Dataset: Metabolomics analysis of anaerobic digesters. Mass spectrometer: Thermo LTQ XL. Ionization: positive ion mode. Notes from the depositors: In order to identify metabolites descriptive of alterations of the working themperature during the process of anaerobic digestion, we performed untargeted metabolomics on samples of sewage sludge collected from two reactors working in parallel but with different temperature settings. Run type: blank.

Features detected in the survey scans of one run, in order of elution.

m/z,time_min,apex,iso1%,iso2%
140.001,13.16,1.6e5,-,-
286.091,13.16,9.9e3,-,-
402.026,13.16,6.6e3,-,-
166.116,13.16,5.0e3,-,-
567.328,13.17,3.4e4,-,-
400.028,13.17,9.0e3,-,-
59.073,13.17,8.3e3,-,-
98.975,13.17,7.7e3,-,-
325.073,13.19,7.5e4,-,-
268.098,13.19,2.1e4,-,-
306.264,13.19,1.1e4,-,-
200.018,13.19,1.0e4,-,-
193.142,13.19,9.4e3,-,-
217.049,13.19,8.5e3,-,-
286.254,13.19,6.8e3,-,-
130.058,13.19,6.7e3,-,-
240.999,13.20,1.1e4,-,-
324.079,13.20,9.7e3,-,-
198.950,13.20,8.5e3,-,-
327.067,13.20,8.2e3,-,-
155.154,13.20,6.7e3,-,-
199.180,13.22,6.8e3,-,-
365.157,13.23,9.9e3,-,-
60.063,13.26,3.2e4,-,-
146.094,13.26,2.3e4,-,-
60.045,13.26,1.3e4,-,-
305.087,13.26,1.2e4,-,-
311.096,13.29,1.1e4,-,-
286.129,13.29,1.0e4,-,-
98.975,13.29,9.3e3,-,-
165.109,13.31,2.4e5,-,-
164.106,13.31,8.2e4,-,-
286.108,13.31,4.4e4,-,-
79.991,13.31,2.2e4,-,-
278.955,13.31,1.8e4,-,-
324.062,13.31,1.8e4,-,-
419.276,13.31,1.6e4,-,-
375.015,13.31,1.4e4,-,-
286.099,13.31,1.2e4,-,-
193.143,13.31,1.1e4,-,-
182.031,13.31,1.0e4,-,-
274.274,13.31,9.6e3,-,-
321.131,13.31,7.8e3,-,-
288.117,13.32,2.7e4,-,-
289.113,13.32,1.5e4,-,-
83.060,13.32,1.1e4,-,-
241.529,13.32,1.1e4,-,-
463.302,13.32,9.4e3,-,-
267.172,13.32,8.9e3,-,-
268.097,13.34,4.3e4,-,-
183.047,13.34,1.7e4,-,-
184.045,13.34,8.8e3,-,-
302.305,13.34,7.7e3,-,-
100.112,13.34,6.7e3,-,-
285.973,13.34,6.4e3,-,-
101.071,13.35,6.2e4,-,-
326.068,13.35,4.7e4,-,-
612.359,13.35,1.2e4,-,-
105.042,13.35,1.0e4,-,-
130.058,13.35,6.4e3,-,-
158.996,13.37,9.1e4,-,-
402.047,13.37,1.5e4,-,-
449.218,13.37,1.1e4,-,-
243.287,13.37,9.2e3,-,-
214.083,13.37,8.1e3,-,-
178.125,13.38,5.4e4,-,-
286.123,13.38,2.2e4,-,-
140.001,13.40,1.9e5,-,-
74.096,13.40,1.5e5,-,-
130.159,13.40,8.0e4,-,-
204.141,13.40,2.4e4,-,-
234.917,13.41,1.0e4,-,-
355.991,13.41,9.1e3,-,-
165.109,13.43,2.6e5,-,-
81.987,13.43,7.0e4,-,-
164.118,13.43,1.6e4,-,-
373.017,13.43,1.4e4,-,-
153.090,13.43,9.1e3,-,-
140.001,13.44,1.9e5,-,-
77.071,13.44,1.7e4,-,-
277.104,13.44,1.4e4,-,-
109.076,13.44,7.5e3,-,-
75.099,13.44,6.7e3,-,-
288.118,13.46,2.0e4,-,-
362.025,13.46,1.2e4,-,-
167.110,13.46,1.2e4,-,-
269.100,13.46,1.2e4,-,-
158.987,13.46,1.1e4,-,-
411.321,13.46,9.2e3,-,-
306.264,13.46,7.7e3,-,-
164.093,13.47,9.1e3,-,-
131.162,13.47,6.8e3,-,-
193.142,13.48,1.1e4,-,-
114.893,13.51,1.0e4,-,-
193.143,13.51,9.9e3,-,-
263.178,13.53,9.2e3,-,-
100.112,13.53,6.3e3,-,-
158.996,13.54,9.9e4,-,-
479.276,13.54,4.4e4,-,-
284.085,13.54,1.7e4,-,-
124.086,13.54,7.4e3,-,-
150.094,13.56,1.7e4,-,-
155.154,13.56,1.0e4,-,-
309.099,13.56,6.0e3,-,-
60.045,13.57,1.4e4,-,-
158.985,13.57,1.4e4,-,-
400.028,13.57,9.4e3,-,-
82.970,13.57,9.0e3,-,-
402.026,13.57,8.5e3,-,-
165.109,13.59,3.1e5,5,-
402.047,13.59,1.0e4,-,-
590.425,13.59,8.6e3,-,-
200.026,13.62,5.1e4,-,-
286.107,13.62,2.5e4,-,-
301.984,13.62,1.2e4,-,-
365.157,13.62,1.1e4,-,-
256.951,13.62,1.1e4,-,-
296.927,13.62,9.5e3,-,-
60.057,13.62,8.5e3,-,-
98.000,13.62,7.4e3,-,-
311.096,13.63,1.4e4,-,-
243.287,13.63,1.2e4,-,-
105.042,13.63,8.3e3,-,-
98.975,13.65,3.3e4,-,-
255.989,13.65,2.5e4,-,-
192.052,13.65,1.9e4,-,-
102.034,13.65,1.8e4,-,-
286.483,13.65,1.2e4,-,-
77.004,13.65,1.1e4,-,-
200.945,13.65,1.0e4,-,-
199.039,13.66,3.3e5,-,-
158.012,13.66,2.7e5,3,-
241.528,13.66,3.9e4,-,-
118.086,13.66,1.6e4,-,-
223.010,13.66,1.6e4,-,-
257.967,13.66,1.4e4,-,-
185.021,13.66,1.2e4,-,-
512.930,13.66,1.2e4,-,-
365.970,13.66,1.1e4,-,-
165.109,13.68,3.3e5,-,-
373.018,13.68,1.2e4,-,-
198.483,13.68,1.2e4,-,-
191.022,13.68,9.8e3,-,-
330.897,13.69,1.3e4,-,-
355.945,13.69,1.1e4,-,-
143.994,13.69,1.0e4,-,-
199.982,13.69,9.7e3,-,-
221.022,13.69,9.3e3,-,-
320.524,13.69,8.8e3,-,-
183.548,13.69,6.1e3,-,-
324.061,13.71,1.3e4,-,-
199.001,13.71,9.5e3,-,-
139.987,13.71,7.2e3,-,-
268.096,13.72,1.8e4,-,-
155.154,13.72,1.1e4,-,-
260.957,13.72,9.5e3,-,-
356.472,13.74,2.1e4,-,-
255.989,13.74,1.7e4,-,-
290.513,13.74,1.3e4,-,-
201.020,13.74,1.1e4,-,-
200.063,13.74,1.0e4,-,-
258.971,13.74,8.5e3,-,-
200.032,13.75,1.6e4,-,-
164.140,13.77,1.9e4,-,-
200.014,13.77,1.8e4,-,-
208.557,13.77,9.6e3,-,-
183.047,13.78,3.5e4,-,-
356.473,13.80,1.3e4,-,-
222.026,13.80,7.0e3,-,-
200.027,13.81,4.6e4,-,-
384.082,13.81,4.2e4,-,-
146.093,13.81,2.1e4,-,-
81.520,13.81,1.7e4,-,-
282.013,13.81,9.4e3,-,-
252.939,13.81,8.8e3,-,-
200.010,13.83,1.4e4,-,-
162.989,13.83,1.3e4,-,-
151.096,13.83,1.2e4,-,-
172.908,13.83,1.1e4,-,-
257.977,13.83,8.5e3,-,-
325.073,13.84,2.7e4,-,-
480.280,13.84,1.6e4,-,-
391.284,13.84,1.4e4,-,-
98.965,13.84,7.7e3,-,-
299.988,13.84,7.1e3,-,-
60.057,13.86,6.7e3,-,-
139.990,13.87,1.7e4,-,-
90.525,13.87,1.6e4,-,-
166.106,13.89,1.9e5,-,-
326.067,13.89,2.8e4,-,-
268.099,13.89,1.4e4,-,-
198.483,13.89,1.3e4,-,-
355.991,13.89,1.1e4,-,-
98.975,13.90,4.5e4,-,-
199.001,13.90,1.3e4,-,-
590.425,13.90,1.2e4,-,-
321.131,13.90,9.7e3,-,-
268.097,13.91,2.9e4,-,-
177.007,13.91,1.4e4,-,-
414.321,13.91,1.4e4,-,-
